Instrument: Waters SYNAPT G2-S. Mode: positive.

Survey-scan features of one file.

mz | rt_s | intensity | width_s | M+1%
423.1602 | 388 | 3.5e2 | 28 | -
211.1444 | 388 | 3.5e2 | 28 | -
511.2121 | 388 | 3.3e2 | 40 | -
371.1002 | 388 | 3.2e2 | 94 | -
241.9978 | 391 | 1.2e3 | 17 | -
393.2394 | 391 | 6.2e2 | 20 | -
357.0657 | 391 | 6.0e2 | 37 | -
807.5690 | 391 | 5.8e2 | 24 | -
524.3720 | 391 | 4.8e2 | 65 | -
371.2273 | 391 | 4.8e2 | 109 | -
547.3556 | 391 | 4.6e2 | 48 | -
784.5778 | 391 | 3.6e2 | 32 | -
810.7467 | 391 | 3.5e2 | 28 | -
210.1558 | 391 | 3.3e2 | 24 | -
307.1207 | 396 | 7.8e2 | 50 | -
335.1098 | 396 | 5.7e2 | 25 | -
669.3240 | 396 | 5.7e2 | 28 | -
379.1361 | 396 | 5.2e2 | 21 | -
152.1068 | 396 | 4.2e2 | 60 | -
522.3552 | 396 | 4.1e2 | 50 | -
192.1386 | 396 | 3.6e2 | 45 | -
432.2774 | 396 | 3.0e2 | 25 | -
613.2807 | 400 | 1.1e3 | 12 | -
140.1071 | 400 | 9.4e2 | 25 | -
800.2328 | 400 | 7.9e2 | 25 | -
689.1922 | 400 | 4.7e2 | 61 | -
348.3267 | 400 | 3.7e2 | 20 | -
487.5042 | 400 | 2.7e2 | 36 | -
696.4260 | 400 | 2.7e2 | 25 | -
180.0998 | 405 | 9.9e2 | 20 | -
132.0807 | 405 | 9.8e2 | 15 | -
462.2615 | 405 | 9.3e2 | 25 | -
142.0655 | 405 | 8.3e2 | 20 | -
524.3639 | 405 | 7.7e2 | 25 | -
112.1120 | 405 | 7.2e2 | 15 | -
117.0573 | 405 | 5.5e2 | 20 | -
144.0471 | 405 | 5.3e2 | 33 | -
780.1410 | 405 | 4.2e2 | 48 | -
395.1671 | 405 | 4.0e2 | 48 | -
148.1331 | 408 | 1.3e3 | 20 | -
230.1384 | 408 | 1.1e3 | 17 | -
281.0085 | 408 | 1.1e3 | 17 | -
252.1706 | 408 | 9.2e2 | 37 | -
265.1115 | 408 | 8.0e2 | 90 | -
136.0762 | 408 | 5.3e2 | 36 | -
227.1830 | 408 | 4.3e2 | 45 | -
126.0226 | 408 | 4.1e2 | 57 | -
551.6282 | 408 | 4.0e2 | 68 | -
415.2545 | 408 | 3.3e2 | 20 | -
271.2011 | 408 | 3.1e2 | 32 | -
521.3411 | 408 | 3.1e2 | 28 | -
456.3320 | 408 | 3.0e2 | 17 | -
371.2543 | 408 | 2.6e2 | 36 | -
112.8960 | 412 | 1.3e3 | 28 | -
806.5624 | 412 | 1.3e3 | 15 | -
758.5667 | 412 | 1.2e3 | 48 | -
782.5636 | 412 | 9.6e2 | 44 | -
416.2596 | 412 | 8.3e2 | 37 | -
786.5955 | 412 | 6.6e2 | 37 | -
848.7682 | 412 | 5.9e2 | 20 | -
534.3010 | 412 | 5.5e2 | 28 | -
664.4543 | 412 | 4.4e2 | 33 | -
568.3359 | 412 | 4.1e2 | 45 | -
476.3065 | 412 | 2.9e2 | 60 | -
323.1243 | 416 | 1.4e3 | 20 | -
144.0651 | 416 | 1.1e3 | 21 | -
262.0511 | 416 | 9.4e2 | 13 | -
168.0662 | 416 | 9.1e2 | 20 | -
114.8936 | 416 | 7.1e2 | 16 | -
252.0503 | 416 | 4.0e2 | 28 | -
178.8737 | 420 | 3.5e2 | 36 | -
251.0471 | 420 | 3.5e2 | 31 | -
538.1601 | 420 | 2.9e2 | 43 | -
247.2018 | 425 | 1.2e3 | 13 | -
497.2312 | 425 | 3.2e2 | 36 | -
496.3378 | 428 | 6.7e2 | 43 | -
537.1658 | 428 | 3.6e2 | 61 | -
379.1925 | 428 | 2.7e2 | 28 | -
216.0542 | 433 | 1.3e3 | 16 | -
235.0308 | 433 | 9.6e2 | 16 | -
593.3308 | 433 | 8.1e2 | 15 | -
197.0042 | 433 | 7.5e2 | 25 | -
322.0808 | 433 | 6.1e2 | 16 | -
266.9066 | 433 | 4.1e2 | 16 | -
118.1368 | 433 | 4.0e2 | 25 | -
118.3391 | 433 | 3.4e2 | 20 | -
407.3349 | 433 | 2.7e2 | 44 | -
306.0801 | 436 | 1.2e3 | 12 | -
135.0297 | 436 | 1.1e3 | 20 | -
183.0619 | 436 | 8.2e2 | 15 | -
250.9335 | 436 | 3.0e2 | 20 | -
118.1623 | 436 | 2.1e2 | 25 | -
230.9504 | 440 | 8.9e2 | 20 | -
118.3130 | 440 | 5.0e2 | 28 | -
118.3014 | 440 | 4.4e2 | 28 | -
118.3277 | 440 | 4.4e2 | 33 | -
355.2619 | 444 | 1.3e3 | 20 | 24
150.0590 | 444 | 8.0e2 | 16 | -
144.9284 | 444 | 4.3e2 | 51 | -
102.0551 | 444 | 4.1e2 | 28 | -
